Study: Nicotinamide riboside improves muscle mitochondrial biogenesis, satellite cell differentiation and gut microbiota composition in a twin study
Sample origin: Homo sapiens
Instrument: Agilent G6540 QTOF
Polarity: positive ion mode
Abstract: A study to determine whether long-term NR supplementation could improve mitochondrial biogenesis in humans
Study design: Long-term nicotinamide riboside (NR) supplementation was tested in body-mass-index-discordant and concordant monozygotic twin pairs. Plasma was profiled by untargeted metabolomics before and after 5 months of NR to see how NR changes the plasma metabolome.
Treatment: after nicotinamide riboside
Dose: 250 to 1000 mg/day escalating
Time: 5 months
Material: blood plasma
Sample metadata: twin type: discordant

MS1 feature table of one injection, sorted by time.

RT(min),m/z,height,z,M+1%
12.35,245.194,6.9e2,-,-
12.35,123.055,3.6e2,-,-
12.36,111.055,6.3e2,-,-
12.36,238.190,4.5e2,-,-
12.36,155.081,4.5e2,-,-
12.36,369.349,4.4e2,-,-
12.36,528.406,3.6e2,-,-
12.37,268.137,4.2e2,-,-
12.38,352.320,4.9e2,-,-
12.38,125.071,4.8e2,-,-
12.38,313.329,4.4e2,-,-
12.38,173.130,4.1e2,-,-
12.38,572.453,4.0e2,-,-
12.39,243.134,4.5e2,-,-
12.40,90.903,7.6e2,-,-
12.40,354.334,5.5e2,-,-
12.40,716.550,4.9e2,-,-
12.40,268.227,3.9e2,-,-
12.40,407.338,3.9e2,-,-
12.40,382.378,3.6e2,-,-
12.41,170.127,5.3e2,-,-
12.41,128.117,4.6e2,-,-
12.41,196.146,3.9e2,-,-
12.41,346.130,3.5e2,-,-
12.41,383.399,3.5e2,-,-
12.42,432.283,5.7e2,-,-
12.42,440.383,5.2e2,-,-
12.42,89.061,5.0e2,-,-
12.42,356.316,3.8e2,-,-
12.42,384.298,3.6e2,-,-
12.44,631.395,7.6e2,-,-
12.44,349.296,4.0e2,-,-
12.45,287.889,6.9e2,-,-
12.45,298.312,6.1e2,-,-
12.45,169.131,5.5e2,-,-
12.45,393.319,3.7e2,-,-
12.47,245.196,4.8e2,-,-
